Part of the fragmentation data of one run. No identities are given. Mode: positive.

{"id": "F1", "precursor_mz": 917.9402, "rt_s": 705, "ms2": [[90.9746, 9], [123.0445, 9], [158.9635, 8], [226.9514, 24], [235.1390, 10], [311.0093, 9], [483.3852, 10], [494.5679, 13], [495.5722, 15], [503.2447, 12], [518.2310, 10], [534.2762, 9], [535.2235, 13], [536.2307, 10], [537.2263, 100], [538.2299, 11], [552.2753, 15], [565.2458, 17], [566.2430, 11], [578.2801, 8], [579.2590, 38], [580.2651, 34], [581.2131, 20], [581.2705, 19], [589.4088, 8], [591.2565, 11], [592.8435, 9], [595.2877, 9], [613.2414, 38], [614.2385, 9], [639.2807, 46], [640.2803, 17], [645.2653, 67], [646.2708, 24], [735.4708, 9], [846.4995, 10]]}

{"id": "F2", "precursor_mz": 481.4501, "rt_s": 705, "ms2": [[90.9765, 15], [150.1300, 12], [151.0261, 10], [161.0108, 11], [199.1304, 13], [205.0826, 100], [206.0835, 15], [226.9550, 14], [243.1201, 12], [243.2877, 15], [243.9461, 12], [279.1921, 11], [284.2885, 11], [343.8712, 14], [377.2538, 13], [393.7822, 14], [413.2618, 21], [417.1256, 12], [438.4726, 20], [439.4652, 10], [441.2958, 59], [441.3500, 13], [442.3032, 17], [442.3412, 11], [478.2787, 11], [478.3261, 7], [478.5365, 13], [479.2374, 12]]}

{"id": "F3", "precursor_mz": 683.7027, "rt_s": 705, "ms2": [[147.0642, 52], [155.9412, 38], [223.0612, 35], [223.1346, 34], [226.9485, 90], [228.1889, 35], [234.1579, 33], [249.1039, 34], [266.9965, 71], [275.1597, 100], [275.2729, 36], [276.1583, 36], [291.1537, 94], [300.0628, 48], [315.2009, 62], [331.1922, 34], [341.0146, 95], [346.2426, 64], [355.0679, 55], [360.0369, 36], [361.2368, 50], [362.2518, 64], [372.1006, 46], [373.0743, 52], [429.0862, 36], [429.1174, 34], [430.9163, 45], [443.4341, 43], [515.8996, 41], [573.4279, 35], [598.3842, 34], [613.3460, 55], [617.5182, 40], [670.3650, 43], [680.4380, 49], [680.5834, 49]]}

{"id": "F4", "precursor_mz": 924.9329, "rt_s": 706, "ms2": [[158.9673, 6], [226.9533, 24], [243.9400, 5], [265.9624, 7], [362.9220, 7], [430.9098, 7], [486.8720, 6], [494.5623, 25], [495.5666, 6], [537.2263, 100], [537.2842, 5], [538.2301, 48], [539.2366, 13], [566.8879, 5], [581.2104, 11], [582.2172, 5], [611.4603, 7], [613.2433, 34], [614.2485, 22], [616.2549, 6], [634.8821, 7], [645.2712, 59], [646.2705, 25], [647.2707, 10], [651.8695, 11], [719.8638, 5], [787.8369, 6], [859.5778, 5], [920.5903, 10], [920.7399, 6], [921.5811, 10], [921.6386, 5], [921.7640, 5], [921.8688, 5], [922.0132, 11], [923.0264, 9]]}

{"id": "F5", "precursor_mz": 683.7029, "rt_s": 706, "ms2": [[133.0324, 50], [135.0065, 36], [149.0463, 66], [223.1357, 44], [226.9532, 55], [227.2342, 38], [235.1297, 36], [267.0135, 46], [270.1570, 35], [275.1564, 53], [276.1683, 36], [285.0054, 36], [291.1617, 68], [299.0684, 58], [305.1493, 36], [315.1962, 65], [341.0178, 41], [345.2411, 38], [346.2466, 56], [355.0706, 85], [356.0861, 39], [358.0652, 36], [360.2272, 65], [361.2384, 85], [362.2378, 42], [371.0967, 62], [372.0953, 45], [395.1893, 42], [447.8994, 52], [480.9020, 38], [515.8863, 41], [560.3766, 37], [613.3293, 100], [615.5558, 47], [641.4785, 50], [681.4079, 45]]}

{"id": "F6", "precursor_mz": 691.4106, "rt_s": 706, "ms2": [[149.0617, 44], [163.1539, 58], [177.1720, 48], [200.9528, 65], [224.0630, 41], [225.0201, 45], [225.0529, 42], [226.9495, 78], [265.9677, 79], [269.9706, 43], [271.2111, 64], [282.0545, 41], [297.0771, 43], [309.2789, 100], [343.2260, 54], [344.0116, 43], [344.2220, 43], [354.9020, 57], [355.0662, 87], [359.1127, 44], [362.9310, 45], [409.2753, 43], [418.9157, 47], [420.8864, 73], [488.7749, 48], [609.4659, 43], [618.3383, 54], [624.0909, 51], [643.4606, 44], [688.3840, 42], [688.5602, 43], [688.7639, 45], [689.1545, 65], [689.4550, 73], [689.5150, 61], [689.5948, 47]]}

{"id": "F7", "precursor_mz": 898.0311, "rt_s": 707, "ms2": [[147.1150, 9], [150.1228, 12], [217.1068, 14], [247.2077, 8], [327.2233, 10], [349.1989, 27], [362.9298, 8], [401.9781, 8], [405.0236, 8], [455.3178, 11], [531.2396, 17], [532.2407, 14], [539.2466, 15], [540.2376, 10], [548.2366, 8], [558.2130, 15], [559.2328, 35], [563.2631, 36], [564.2711, 17], [575.2635, 24], [591.2596, 100], [592.2662, 29], [604.2729, 19], [622.2752, 17], [623.2830, 30], [624.2789, 10], [624.3214, 14], [641.4382, 9], [694.8231, 8], [853.6470, 9], [869.5616, 10], [870.5665, 9], [883.5314, 21], [884.5295, 13], [895.5624, 11], [895.7857, 11]]}

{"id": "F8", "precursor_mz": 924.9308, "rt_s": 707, "ms2": [[148.0459, 3], [158.9651, 10], [181.0495, 4], [226.9533, 7], [228.9535, 4], [279.0864, 3], [362.9167, 4], [416.9762, 3], [430.9131, 6], [494.5670, 12], [495.5714, 5], [530.2533, 4], [537.2261, 100], [538.2285, 49], [539.2341, 12], [541.2399, 4], [569.2458, 5], [581.2113, 13], [581.4235, 3], [612.2391, 4], [613.2411, 31], [614.2474, 13], [614.3066, 5], [615.2496, 8], [615.5965, 3], [645.2686, 48], [646.2726, 26], [647.2883, 7], [653.2907, 3], [663.2812, 3], [755.3984, 3], [790.0146, 3], [859.5366, 6], [921.6863, 4], [922.0139, 5], [922.7023, 4]]}

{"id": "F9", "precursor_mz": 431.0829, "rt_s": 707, "ms2": [[125.1371, 10], [127.1461, 7], [133.0854, 8], [144.0997, 7], [149.0212, 11], [158.9641, 13], [162.0125, 8], [162.1392, 8], [184.1252, 9], [226.9516, 100], [227.9562, 6], [228.0933, 7], [228.9542, 16], [239.1412, 9], [285.1319, 7], [293.2116, 10], [294.9315, 6], [307.1748, 8], [309.2021, 7], [311.2883, 9], [313.3162, 10], [320.8700, 10], [362.9507, 11], [385.1797, 8], [416.2696, 8], [416.2980, 7], [429.1618, 7], [429.2049, 5], [429.2440, 13], [429.2781, 12], [429.3182, 27]]}

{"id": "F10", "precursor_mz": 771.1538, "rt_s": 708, "ms2": [[151.1414, 9], [158.9617, 17], [226.9520, 100], [238.1146, 8], [284.0645, 8], [294.9420, 13], [337.9316, 8], [343.1455, 8], [362.9267, 14], [381.2419, 8], [401.9349, 8], [419.2628, 9], [420.8654, 10], [430.9132, 24], [437.1892, 8], [469.9270, 8], [490.3828, 9], [494.5599, 8], [498.8989, 33], [512.3907, 8], [537.9048, 8], [566.8824, 13], [576.3967, 8], [634.8762, 16], [635.8885, 12], [636.9121, 8], [702.3888, 11], [702.5965, 9], [705.4805, 11], [707.4796, 12], [740.1042, 11], [767.5210, 12], [767.7610, 9], [768.4794, 8], [769.4227, 9], [769.5549, 8]]}

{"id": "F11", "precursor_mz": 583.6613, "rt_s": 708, "ms2": [[107.9641, 9], [119.0845, 9], [123.0382, 10], [147.0766, 9], [158.9687, 9], [175.9509, 9], [188.0936, 11], [217.1198, 8], [226.9579, 8], [231.0900, 9], [254.2798, 24], [279.1562, 11], [279.1927, 100], [280.1935, 27], [282.3157, 8], [283.3138, 16], [289.0291, 8], [296.3408, 9], [308.0171, 9], [315.2012, 15], [327.2274, 24], [329.2318, 8], [331.1336, 9], [376.2312, 8], [378.9106, 12], [417.2561, 8], [447.8961, 13], [450.2531, 8], [492.5431, 13], [493.5454, 8], [517.0222, 9], [580.3466, 14], [580.6379, 28], [581.3596, 18], [581.4368, 11], [581.6454, 11]]}

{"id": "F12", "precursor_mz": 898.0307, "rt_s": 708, "ms2": [[161.0592, 16], [226.9508, 44], [277.1933, 15], [279.2061, 14], [310.0003, 14], [317.2413, 14], [331.2241, 14], [349.1967, 40], [350.2038, 17], [428.2738, 14], [452.5063, 14], [484.2231, 17], [495.5781, 14], [505.2635, 16], [515.2452, 15], [531.2341, 41], [532.2547, 21], [559.2314, 42], [560.2261, 20], [563.2649, 74], [564.2812, 30], [590.2485, 23], [591.2640, 100], [592.2606, 59], [593.2696, 22], [622.2769, 34], [623.2849, 51], [624.2912, 50], [641.4434, 17], [642.4510, 23], [643.4484, 16], [667.4077, 14], [728.4744, 14], [869.5754, 17], [870.5674, 19], [883.5367, 22]]}

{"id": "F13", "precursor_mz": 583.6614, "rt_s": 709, "ms2": [[105.0685, 7], [107.9619, 7], [155.0630, 7], [173.1327, 7], [186.1202, 10], [187.0198, 8], [226.8985, 8], [226.9496, 19], [231.0975, 6], [243.9436, 7], [247.2078, 6], [255.2982, 7], [275.1603, 9], [279.1926, 100], [280.1958, 24], [283.3153, 9], [284.3227, 7], [292.3158, 6], [315.1890, 11], [319.2002, 6], [327.2271, 28], [328.2313, 15], [362.9237, 7], [378.9062, 7], [379.9146, 12], [389.1530, 8], [431.9251, 9], [443.8244, 7], [492.5421, 10], [512.2460, 8], [563.3011, 6], [580.3591, 6], [580.6421, 15], [581.3629, 11], [581.4162, 14], [581.6408, 13]]}

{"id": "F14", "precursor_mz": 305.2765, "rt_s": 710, "ms2": [[207.1730, 56], [236.1165, 64], [254.2206, 64], [303.0953, 61], [303.1263, 100], [303.1524, 70]]}

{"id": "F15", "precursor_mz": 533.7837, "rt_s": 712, "ms2": [[132.9820, 13], [149.1371, 15], [158.9598, 20], [194.0921, 12], [199.1728, 14], [226.9505, 100], [227.1263, 13], [227.9553, 23], [242.1905, 18], [254.2864, 13], [263.1941, 12], [265.9622, 43], [282.3174, 21], [291.2078, 14], [294.9479, 12], [309.3311, 15], [313.2207, 13], [318.2198, 13], [362.9343, 13], [396.9120, 13], [430.9182, 24], [471.7915, 13], [490.3513, 13], [506.5606, 12], [514.4896, 16], [515.4437, 13], [530.3115, 22], [531.2151, 15], [531.3530, 43], [531.4445, 21]]}

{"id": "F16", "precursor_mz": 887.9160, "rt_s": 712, "ms2": [[154.0365, 13], [158.9663, 22], [226.9493, 32], [339.1942, 14], [362.9275, 32], [401.9424, 14], [413.2582, 13], [430.9066, 23], [431.2017, 13], [459.2220, 19], [460.2075, 13], [491.2417, 20], [494.3645, 14], [517.4197, 13], [533.2529, 45], [534.2531, 24], [549.2485, 37], [551.2477, 22], [575.2641, 15], [579.3279, 15], [581.2595, 13], [591.2607, 17], [592.2538, 33], [593.2714, 20], [597.4311, 13], [606.2808, 34], [607.2894, 100], [608.2852, 30], [609.2767, 90], [610.2701, 28], [611.2645, 13], [666.7643, 13], [869.5714, 17], [873.5569, 13], [875.5929, 12], [885.5876, 82]]}

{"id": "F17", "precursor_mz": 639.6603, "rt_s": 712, "ms2": [[118.9736, 34], [122.0930, 35], [143.0766, 33], [205.0820, 32], [226.9480, 100], [255.2337, 36], [264.2734, 32], [265.9645, 34], [272.2346, 46], [290.2503, 31], [302.2091, 39], [304.9618, 32], [311.2997, 33], [317.2090, 38], [333.9575, 34], [336.3273, 32], [360.2547, 99], [361.1707, 32], [362.9284, 33], [372.1739, 39], [375.2048, 34], [401.9439, 35], [430.9101, 35], [505.0392, 32], [510.5541, 38], [537.3901, 49], [538.8043, 34], [564.3735, 36], [569.3120, 57], [574.3818, 40], [577.5047, 52], [606.4083, 40], [609.4722, 33], [636.0528, 37], [636.4257, 48], [636.6702, 45]]}

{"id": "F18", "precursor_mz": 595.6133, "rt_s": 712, "ms2": [[158.9605, 81], [167.8484, 37], [171.1382, 35], [172.1131, 33], [189.0880, 41], [217.1186, 35], [222.2233, 31], [226.9500, 100], [254.2873, 41], [283.2732, 34], [303.1403, 39], [310.3082, 35], [313.2031, 39], [315.1852, 59], [316.1896, 35], [324.3289, 32], [331.1621, 39], [349.1792, 32], [362.9272, 70], [393.1985, 32], [444.8980, 35], [458.9427, 40], [460.9280, 39], [464.5051, 35], [491.3078, 34], [492.5455, 41], [510.5676, 33], [520.6019, 37], [525.2859, 44], [528.3345, 44], [564.3168, 39], [570.0648, 50], [577.5095, 34], [577.6673, 39], [593.3600, 72], [593.4892, 87]]}

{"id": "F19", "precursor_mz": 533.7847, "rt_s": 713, "ms2": [[122.1063, 21], [146.1058, 22], [158.9636, 41], [161.0945, 25], [197.9729, 29], [198.1914, 23], [208.1396, 24], [226.9528, 74], [228.9515, 36], [235.2036, 24], [243.9466, 22], [255.2849, 22], [256.9630, 26], [265.9616, 35], [268.3031, 22], [271.2673, 24], [282.3120, 56], [284.2905, 22], [300.9862, 28], [315.7156, 25], [362.9203, 25], [401.9388, 36], [409.1875, 22], [436.4821, 22], [451.2077, 23], [463.2736, 21], [473.3925, 22], [491.3922, 23], [492.5772, 30], [495.3831, 28], [497.8396, 33], [518.4664, 36], [530.3655, 36], [531.3500, 100], [531.3874, 76]]}

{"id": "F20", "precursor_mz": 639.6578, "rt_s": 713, "ms2": [[116.0691, 32], [130.1612, 33], [133.0992, 27], [175.1099, 26], [222.0101, 27], [226.9474, 34], [234.9931, 25], [254.2908, 27], [265.9594, 27], [282.3233, 27], [283.2686, 65], [294.9449, 30], [310.3121, 29], [333.2623, 30], [342.2504, 27], [356.9785, 35], [360.2524, 100], [361.2581, 41], [363.2236, 29], [377.2662, 25], [383.2277, 36], [432.9062, 27], [436.8854, 27], [437.1891, 31], [476.2150, 26], [478.3275, 27], [481.2650, 34], [492.5573, 31], [500.9031, 36], [566.9153, 26], [569.3074, 54], [577.4097, 29], [617.0140, 35], [636.6006, 48], [637.3912, 42], [637.4688, 35]]}

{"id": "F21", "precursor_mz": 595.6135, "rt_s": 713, "ms2": [[122.0931, 16], [125.1015, 15], [132.9913, 14], [134.9997, 20], [157.9507, 14], [158.9638, 17], [171.0733, 21], [173.0779, 17], [184.8819, 18], [190.0964, 15], [200.1176, 20], [226.9507, 24], [227.2556, 18], [259.1397, 16], [275.9407, 15], [297.3383, 22], [303.1447, 20], [315.1868, 31], [316.2072, 17], [331.1842, 15], [336.0067, 14], [339.2061, 18], [341.3050, 17], [394.3282, 16], [456.8320, 20], [461.7802, 15], [511.2113, 15], [525.2880, 33], [542.4042, 20], [564.3364, 19], [581.4569, 19], [591.9973, 17], [592.4476, 17], [592.5832, 17], [592.6365, 15], [593.4866, 100]]}

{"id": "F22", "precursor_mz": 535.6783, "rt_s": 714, "ms2": [[130.0221, 8], [159.0030, 6], [159.1586, 3], [183.1497, 3], [217.1590, 4], [227.0057, 9], [251.2287, 3], [264.9940, 4], [266.0239, 18], [267.0311, 6], [268.0412, 3], [275.1510, 3], [320.9394, 3], [325.2898, 3], [334.0253, 4], [373.2045, 3], [460.0234, 3], [469.4465, 5], [471.9090, 3], [483.0493, 5], [492.6691, 5], [493.5190, 3], [500.8624, 3], [504.4494, 3], [531.1041, 3], [532.4217, 4], [532.4820, 11], [532.6746, 6], [532.9836, 8], [533.4158, 5], [533.4932, 10], [533.7041, 100]]}

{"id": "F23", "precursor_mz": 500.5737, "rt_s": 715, "ms2": [[72.9747, 8], [91.0136, 5], [122.1289, 8], [133.1195, 6], [155.9937, 5], [159.0042, 8], [165.0567, 9], [179.0445, 5], [227.0045, 100], [245.1819, 7], [266.0320, 5], [287.2654, 6], [288.2697, 5], [295.0090, 20], [318.0193, 5], [332.2238, 5], [333.1857, 5], [363.0143, 17], [363.2648, 5], [411.3732, 6], [431.0203, 8], [431.3176, 6], [437.3378, 9], [452.0217, 6], [456.4099, 8], [457.2383, 10], [463.3971, 6], [487.3405, 5], [496.3656, 6], [496.6840, 6], [497.4316, 9], [497.4701, 7], [497.7011, 17], [498.3760, 5], [498.4280, 7], [498.6898, 6]]}

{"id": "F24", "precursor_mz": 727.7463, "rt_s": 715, "ms2": [[93.1004, 33], [121.1347, 43], [141.0852, 31], [159.0030, 40], [209.0890, 31], [227.0041, 100], [243.1725, 42], [250.1890, 31], [255.1837, 33], [290.1953, 31], [299.2585, 35], [307.2971, 50], [308.3002, 59], [309.3003, 42], [320.9404, 39], [339.3380, 39], [341.2946, 31], [420.9740, 50], [431.0136, 43], [466.4306, 38], [499.4926, 33], [505.2677, 36], [589.6523, 32], [593.9705, 41], [597.5210, 32], [623.1725, 36], [642.5606, 46], [655.0754, 35], [664.6445, 36], [685.6006, 93], [685.7356, 39], [686.6058, 45], [709.8840, 36], [725.6154, 57], [725.7206, 44], [725.7705, 48]]}

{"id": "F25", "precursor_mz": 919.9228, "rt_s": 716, "ms2": [[227.0599, 19], [431.1159, 10], [477.4903, 8], [480.4816, 9], [499.6024, 9], [501.4686, 8], [503.4781, 17], [521.5099, 14], [537.4828, 55], [538.4826, 19], [539.4926, 8], [552.5262, 10], [565.5136, 21], [566.5183, 11], [579.5360, 32], [580.5482, 12], [581.4973, 16], [581.5392, 10], [589.5115, 8], [591.5396, 10], [608.5361, 8], [613.5331, 33], [614.5399, 10], [639.5859, 43], [640.5867, 15], [641.5983, 12], [645.5742, 79], [646.5817, 23], [647.5859, 8], [781.9523, 10], [833.9485, 8], [860.9476, 9], [875.9694, 9], [901.9736, 15], [915.6226, 13], [918.0187, 100]]}

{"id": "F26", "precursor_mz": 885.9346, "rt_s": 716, "ms2": [[107.1363, 10], [159.0386, 13], [227.0614, 20], [269.8877, 10], [315.2868, 9], [391.4670, 9], [401.4131, 9], [441.4701, 10], [485.4863, 13], [494.8004, 18], [533.5084, 76], [533.6423, 9], [534.5145, 19], [535.5934, 10], [536.5421, 14], [549.5087, 9], [550.5121, 12], [564.5732, 9], [585.7422, 9], [592.5571, 9], [593.5717, 15], [603.7027, 9], [606.5769, 40], [607.5850, 100], [608.5807, 35], [609.5636, 75], [610.5681, 20], [611.1959, 9], [629.7830, 9], [686.7831, 11], [779.9658, 10], [815.9110, 9], [853.0103, 9], [858.9470, 12], [867.9789, 10], [884.0129, 13]]}

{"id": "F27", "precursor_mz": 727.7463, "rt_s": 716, "ms2": [[119.1429, 15], [159.0363, 11], [163.0797, 13], [173.1607, 12], [227.0544, 24], [245.1777, 11], [252.9923, 14], [255.1971, 12], [297.2986, 15], [307.3725, 21], [308.3810, 16], [309.3779, 15], [317.3469, 13], [317.9605, 12], [321.0270, 12], [363.0961, 17], [387.1123, 11], [435.1244, 13], [442.5287, 13], [457.0548, 22], [548.6653, 12], [581.7687, 13], [593.0975, 12], [598.7252, 12], [659.9020, 12], [661.8052, 13], [681.7959, 22], [682.7999, 12], [685.7579, 100], [685.8594, 15], [686.7660, 70], [687.7687, 33], [688.9733, 14], [724.9304, 16], [725.8099, 13], [725.9493, 17]]}

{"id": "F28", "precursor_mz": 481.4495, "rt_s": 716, "ms2": [[182.1687, 32], [209.1419, 23], [229.2679, 23], [289.3162, 26], [375.3770, 24], [389.4810, 30], [411.4677, 21], [416.4604, 26], [441.5075, 100], [442.5214, 37], [478.5379, 23], [479.4952, 20]]}

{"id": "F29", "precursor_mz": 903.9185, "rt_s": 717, "ms2": [[227.0603, 34], [266.0900, 13], [350.3839, 10], [363.0995, 29], [431.1231, 18], [504.4966, 19], [513.4778, 12], [531.4946, 21], [539.5066, 11], [545.5196, 11], [559.4980, 16], [563.5327, 27], [567.1608, 16], [591.5422, 46], [592.5477, 21], [622.5790, 14], [623.5852, 33], [635.1707, 18], [636.1768, 11], [703.2028, 14], [771.2220, 13], [807.9283, 12], [825.9227, 45], [826.9294, 28], [839.2287, 13], [853.9388, 24], [854.9388, 19], [860.0881, 10], [869.9810, 17], [871.9614, 10], [885.9772, 100], [886.9890, 57], [887.9870, 23], [888.9838, 16], [902.0159, 65], [902.2498, 12]]}

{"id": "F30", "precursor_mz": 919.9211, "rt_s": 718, "ms2": [[227.0603, 28], [257.2259, 32], [261.2563, 20], [503.4864, 49], [504.4893, 20], [521.5079, 17], [531.5029, 25], [537.4829, 100], [538.4906, 26], [552.5496, 35], [563.5356, 21], [565.5128, 42], [566.5209, 43], [579.5394, 60], [580.5458, 24], [581.5600, 18], [591.5436, 44], [593.5615, 17], [613.5335, 63], [614.5436, 22], [639.5884, 99], [640.5900, 27], [641.6038, 35], [645.5782, 88], [646.5826, 37], [677.6207, 19], [832.9441, 55], [833.9523, 53], [834.9714, 30], [859.9616, 21], [875.9978, 28], [877.0128, 21], [901.9775, 49], [902.9787, 26], [918.0208, 100], [918.1381, 24]]}

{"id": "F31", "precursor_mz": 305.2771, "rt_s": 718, "ms2": [[172.9962, 87], [253.0658, 65], [303.2512, 80], [303.2878, 100]]}

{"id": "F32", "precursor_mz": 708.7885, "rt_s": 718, "ms2": [[157.1597, 6], [159.0413, 10], [189.2120, 5], [231.1013, 6], [236.2733, 6], [279.3436, 7], [297.2857, 6], [363.4287, 6], [364.3589, 6], [365.4043, 5], [435.1588, 6], [438.0782, 9], [439.4110, 38], [440.4219, 10], [459.6526, 5], [481.5534, 5], [495.5038, 100], [495.5949, 6], [496.5112, 33], [497.5100, 16], [498.5101, 7], [505.1709, 6], [535.8437, 6], [541.6595, 6], [551.5904, 83], [552.5992, 37], [553.5897, 14], [607.6831, 26], [608.6894, 12], [640.6997, 5], [663.7717, 85], [664.7820, 27], [665.7851, 16], [666.7878, 6], [702.3396, 6], [705.8157, 8]]}

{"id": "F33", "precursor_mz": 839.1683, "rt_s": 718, "ms2": [[91.0186, 12], [159.0373, 28], [165.0993, 12], [173.1577, 32], [174.1729, 15], [195.1576, 11], [205.1781, 11], [227.0615, 100], [243.0425, 11], [266.1012, 10], [279.1175, 11], [295.0833, 36], [295.2714, 28], [353.4327, 10], [363.0968, 20], [365.4385, 10], [369.1345, 11], [370.0681, 10], [431.0667, 10], [431.1245, 32], [433.4500, 12], [439.4622, 13], [447.4587, 10], [499.1452, 15], [538.1614, 20], [552.6461, 11], [553.1046, 11], [567.1609, 35], [568.1659, 15], [593.1252, 10], [635.1799, 16], [703.2068, 46], [772.8583, 12], [835.9879, 26], [836.9915, 21], [837.1948, 15]]}

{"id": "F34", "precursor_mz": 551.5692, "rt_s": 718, "ms2": [[130.0491, 44], [135.0716, 40], [142.1449, 33], [159.0415, 32], [169.2033, 31], [171.1452, 34], [174.1657, 34], [215.1632, 38], [227.0559, 34], [227.2539, 46], [263.2565, 38], [271.8111, 36], [323.3821, 33], [335.3041, 32], [371.3978, 32], [397.1034, 33], [453.3635, 37], [464.7386, 60], [465.5684, 46], [465.7401, 61], [481.4946, 100], [482.4957, 66], [483.4780, 32], [484.2562, 39], [492.7634, 33], [503.5161, 54], [507.5400, 39], [507.7104, 38], [521.0710, 34], [522.6850, 31], [549.6689, 34], [549.8704, 79]]}

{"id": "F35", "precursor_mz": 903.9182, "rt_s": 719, "ms2": [[227.0591, 39], [243.2052, 12], [245.2180, 20], [363.1051, 13], [431.1149, 12], [459.4518, 16], [515.4896, 9], [531.4975, 20], [537.5073, 9], [539.4971, 15], [549.7593, 9], [559.5082, 9], [560.5146, 10], [561.5161, 11], [563.5352, 27], [567.1609, 20], [591.5453, 44], [592.5532, 13], [593.5545, 9], [622.5774, 15], [623.5815, 17], [625.6087, 9], [635.1771, 11], [778.9640, 10], [825.9282, 34], [826.9300, 35], [827.9373, 13], [839.2486, 12], [853.9373, 22], [854.9418, 18], [885.9810, 100], [886.9849, 47], [887.9930, 21], [888.9977, 16], [889.1023, 10], [902.0212, 37]]}

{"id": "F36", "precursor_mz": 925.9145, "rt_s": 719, "ms2": [[125.1574, 9], [137.0894, 10], [227.0603, 20], [245.0479, 10], [261.2590, 43], [263.3118, 13], [265.2239, 10], [265.2758, 10], [266.0904, 10], [311.0759, 11], [531.4814, 11], [537.4844, 100], [538.4889, 33], [539.4962, 20], [560.5092, 9], [567.1559, 9], [570.5278, 12], [577.5737, 10], [582.4784, 14], [587.5411, 15], [593.5302, 11], [597.5451, 11], [613.5397, 56], [614.5397, 10], [625.1743, 12], [645.5824, 75], [645.6774, 13], [646.5845, 39], [647.5809, 10], [788.2298, 14], [860.9475, 10], [922.0018, 34], [922.4688, 20], [923.4322, 12], [924.0094, 48], [924.1118, 10]]}

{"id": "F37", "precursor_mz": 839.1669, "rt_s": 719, "ms2": [[159.0412, 11], [172.1964, 8], [173.1610, 100], [174.1654, 17], [175.1707, 9], [175.2155, 7], [194.9689, 8], [227.0614, 52], [266.0918, 7], [271.1054, 8], [295.2719, 12], [315.3483, 7], [360.0415, 11], [363.1013, 35], [393.2585, 8], [400.4066, 9], [431.1227, 30], [431.1748, 7], [432.1382, 8], [439.4671, 8], [507.5722, 9], [510.6078, 7], [517.5750, 9], [539.5550, 8], [567.1616, 12], [571.1299, 7], [627.1315, 8], [635.1813, 18], [703.1998, 26], [704.2028, 10], [704.2619, 7], [767.8257, 8], [771.2153, 7], [817.9818, 10], [834.6470, 9], [835.9952, 24]]}

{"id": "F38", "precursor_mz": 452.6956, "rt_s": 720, "ms2": [[91.1004, 61], [139.1735, 100], [227.0563, 63], [229.0610, 68], [250.9999, 63], [283.0887, 76], [285.2090, 81], [351.3411, 64], [383.4692, 64], [413.4582, 80], [414.4583, 68], [449.6766, 75], [450.4000, 61]]}

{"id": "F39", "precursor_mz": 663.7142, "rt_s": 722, "ms2": [[159.0411, 3], [175.1786, 3], [227.0598, 4], [227.1523, 3], [243.0363, 3], [307.2552, 3], [315.3412, 3], [321.3815, 4], [327.2428, 7], [343.3922, 4], [361.3607, 3], [363.1027, 5], [375.9804, 4], [383.3256, 24], [383.3649, 5], [439.4149, 56], [439.5005, 3], [440.4184, 16], [441.4258, 5], [463.2659, 3], [495.3122, 3], [495.4451, 3], [495.5050, 100], [495.6616, 4], [496.5081, 36], [497.5104, 12], [551.5944, 21], [552.5905, 3], [555.6735, 3], [595.5764, 3], [607.6832, 27], [608.6851, 19], [619.7967, 3], [661.6647, 4], [661.7548, 4], [661.7922, 3]]}

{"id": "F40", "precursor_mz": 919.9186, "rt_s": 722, "ms2": [[227.0600, 14], [257.1882, 8], [257.2230, 100], [258.2267, 19], [259.2057, 9], [259.2436, 9], [261.2565, 36], [476.4815, 9], [503.4873, 25], [504.4935, 13], [521.5005, 8], [531.4950, 28], [532.4953, 8], [537.4834, 14], [559.5081, 10], [565.5185, 16], [573.5325, 7], [579.5320, 13], [591.5482, 78], [592.5482, 36], [639.5922, 14], [645.5777, 10], [659.6119, 16], [660.6071, 9], [677.6251, 21], [678.6256, 17], [685.7648, 9], [781.9595, 12], [782.9566, 7], [816.9308, 7], [832.9550, 15], [833.9603, 17], [876.0046, 9], [901.9823, 8], [902.9849, 13], [918.0225, 21]]}

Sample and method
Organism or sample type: Cyanobacteria
Mass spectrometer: maXis
Preparation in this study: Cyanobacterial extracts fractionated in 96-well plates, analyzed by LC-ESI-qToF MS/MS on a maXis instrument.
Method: LC-ESI-qToF MS/MS, maXis
Title: Cyanobacteria
Repository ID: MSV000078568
